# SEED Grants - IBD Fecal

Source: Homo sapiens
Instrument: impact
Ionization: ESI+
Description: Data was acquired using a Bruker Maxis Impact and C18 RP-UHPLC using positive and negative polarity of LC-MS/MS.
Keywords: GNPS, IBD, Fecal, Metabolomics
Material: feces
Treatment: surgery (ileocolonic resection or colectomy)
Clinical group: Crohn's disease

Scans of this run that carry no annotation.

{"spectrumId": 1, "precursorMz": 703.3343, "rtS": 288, "mz_values": [578.2501, 703.3344, 454.1715, 455.1805, 453.1674, 579.2532, 343.1658, 591.3171, 456.1855, 381.1447, 580.2567, 592.3221, 644.0110, 382.1461, 344.1698], "intensity_values": [100.0, 46.2, 41.9, 40.6, 39.4, 35.1, 21.4, 11.4, 10.5, 8.7, 7.4, 6.8, 5.7, 4.5, 4.0]}

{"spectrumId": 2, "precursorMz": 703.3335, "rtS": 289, "mz_values": [578.2495, 703.3336, 455.1823, 454.1743, 579.2513, 453.1669, 343.1653, 381.1465, 580.2603, 456.1845, 591.3157, 411.1592, 467.2430, 644.0022, 290.1068, 383.1562, 437.1691], "intensity_values": [100.0, 41.0, 39.9, 37.5, 33.7, 32.6, 20.6, 12.8, 9.8, 9.2, 7.6, 5.0, 4.2, 4.0, 3.9, 3.9, 3.6]}

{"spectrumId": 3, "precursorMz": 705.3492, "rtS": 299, "mz_values": [343.1655, 591.3168, 592.3196, 344.1677, 290.1032, 292.1155, 467.2404, 466.2418, 291.1016, 593.3205, 415.1894, 468.2453, 703.3326], "intensity_values": [100.0, 61.2, 30.4, 24.9, 16.4, 12.5, 7.6, 7.0, 5.3, 4.8, 4.6, 3.5, 3.2]}

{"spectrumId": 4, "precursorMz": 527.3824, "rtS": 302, "mz_values": [527.3818, 525.3657, 513.3311], "intensity_values": [100.0, 10.3, 5.2]}

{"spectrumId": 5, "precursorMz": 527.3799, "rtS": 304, "mz_values": [527.3820, 525.3682, 369.3185, 490.3348, 513.3381], "intensity_values": [100.0, 26.2, 5.6, 5.6, 4.6]}

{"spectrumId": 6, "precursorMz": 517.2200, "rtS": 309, "mz_values": [142.9383, 145.1336, 397.2738, 483.3959, 128.1097], "intensity_values": [100.0, 24.0, 9.3, 6.7, 6.4]}

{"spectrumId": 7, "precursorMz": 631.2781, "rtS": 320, "mz_values": [631.2798, 347.1284, 365.1404, 329.1185, 508.2116, 348.1284, 506.2001, 452.1897, 377.1382, 509.2086, 366.1390, 399.1251, 359.1291, 401.1385, 400.1301, 330.1201, 180.1051, 349.1438, 383.1248, 341.1240], "intensity_values": [100.0, 82.0, 74.7, 33.1, 24.0, 15.7, 14.5, 13.5, 10.8, 10.1, 9.8, 8.1, 7.7, 7.4, 7.2, 6.8, 6.4, 5.5, 4.6, 4.3]}

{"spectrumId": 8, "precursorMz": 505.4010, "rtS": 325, "mz_values": [469.3782, 131.1187, 465.2538, 470.3813, 339.2687, 447.2397, 487.3876, 114.0914, 466.2619, 321.2594, 488.3992, 471.3857, 427.3726, 229.1554, 429.2326, 107.0858, 213.1618, 410.3424, 201.1642, 115.0921, 163.1139, 322.2562, 503.3504, 448.2416, 485.3706, 132.1178, 175.1491, 505.3998], "intensity_values": [100.0, 68.3, 39.8, 36.7, 18.9, 18.1, 16.2, 12.8, 10.4, 9.1, 8.8, 7.1, 5.3, 5.0, 4.9, 4.8, 4.6, 4.3, 3.9, 3.7, 3.6, 3.6, 3.5, 3.5, 3.5, 3.3, 3.3, 3.1]}

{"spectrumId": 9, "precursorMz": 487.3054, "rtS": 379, "mz_values": [485.3354, 467.3294, 469.2952, 425.3164, 303.2320, 468.3362, 470.2981, 451.2828, 355.2637, 449.3163, 211.1446, 443.3234, 450.3097], "intensity_values": [100.0, 43.8, 18.8, 15.2, 11.6, 10.9, 10.9, 10.0, 8.5, 7.9, 5.2, 5.2, 5.2]}

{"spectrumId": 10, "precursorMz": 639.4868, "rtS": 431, "mz_values": [357.2314, 339.2209, 375.2415, 639.4857, 358.2343, 321.2114, 340.2247, 376.2478, 359.2372, 341.2176], "intensity_values": [100.0, 81.0, 40.4, 31.7, 30.0, 15.9, 15.6, 12.8, 5.7, 3.1]}

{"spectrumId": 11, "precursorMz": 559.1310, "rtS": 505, "mz_values": [559.1305, 184.8871], "intensity_values": [100.0, 5.3]}

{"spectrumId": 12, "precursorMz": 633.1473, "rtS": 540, "mz_values": [633.1484, 333.1219, 223.0656, 184.8911, 345.1201, 355.0758, 357.0665], "intensity_values": [100.0, 6.7, 5.7, 5.0, 4.5, 3.9, 3.8]}

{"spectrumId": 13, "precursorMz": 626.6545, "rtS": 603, "mz_values": [623.0308, 624.0329, 541.0126, 190.8994, 559.0198, 476.9975, 625.0379, 542.0093, 540.0062, 478.9969, 622.0203, 393.9697, 560.0209, 457.9812, 477.9854, 479.9960, 351.9627, 456.9933], "intensity_values": [100.0, 85.0, 14.7, 11.2, 9.0, 8.4, 8.2, 6.8, 5.3, 5.0, 4.9, 4.5, 4.4, 4.3, 4.2, 4.2, 4.0, 3.8]}

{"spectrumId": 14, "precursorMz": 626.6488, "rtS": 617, "mz_values": [623.0329, 624.0339, 541.0088, 625.0377, 542.0118, 190.9016, 560.0245, 559.0152, 477.9884, 478.9930, 456.9926, 540.0109, 622.0283, 414.9725, 479.9923, 455.9904, 331.9550, 393.9732], "intensity_values": [100.0, 71.7, 10.5, 9.8, 8.2, 7.0, 6.5, 6.0, 5.0, 4.8, 4.3, 4.2, 3.9, 3.4, 3.4, 3.4, 3.2, 3.2]}

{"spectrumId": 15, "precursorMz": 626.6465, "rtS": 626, "mz_values": [623.0321, 624.0341, 541.0042, 190.9005, 542.0130, 625.0431, 478.9919, 622.0305, 540.0065, 559.0256, 477.9886, 479.9913, 476.9882, 415.9773, 125.9914, 394.9718, 456.9953, 414.9816], "intensity_values": [100.0, 90.7, 15.4, 10.4, 9.7, 8.4, 7.4, 6.8, 5.1, 4.8, 4.5, 4.2, 4.2, 3.9, 3.6, 3.5, 3.5, 3.1]}

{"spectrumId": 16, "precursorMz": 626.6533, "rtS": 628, "mz_values": [623.0330, 624.0361, 541.0042, 190.9024, 625.0383, 559.0214, 542.0110, 476.9966, 622.0238, 478.9915, 415.9738, 393.9748, 477.9929, 475.9942, 394.9690, 457.9812], "intensity_values": [100.0, 70.2, 20.4, 10.7, 9.1, 8.3, 8.3, 7.3, 5.4, 5.3, 4.6, 3.4, 3.4, 3.4, 3.2, 3.1]}

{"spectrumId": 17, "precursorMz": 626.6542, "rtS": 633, "mz_values": [623.0318, 624.0327, 541.0096, 625.0367, 190.9029, 542.0108, 559.0187, 394.9775, 622.0269, 477.9910, 478.9936, 475.9938, 351.9640, 477.0019, 413.9759, 416.9815, 309.9507], "intensity_values": [100.0, 80.4, 12.4, 10.2, 7.1, 7.0, 7.0, 5.7, 5.4, 4.7, 4.2, 4.1, 3.6, 3.6, 3.5, 3.3, 3.1]}

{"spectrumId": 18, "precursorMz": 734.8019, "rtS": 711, "mz_values": [226.9525, 158.9646, 294.9347, 362.9281, 90.9797, 132.9860, 156.9868], "intensity_values": [100.0, 44.6, 14.9, 8.8, 8.7, 5.7, 5.5]}
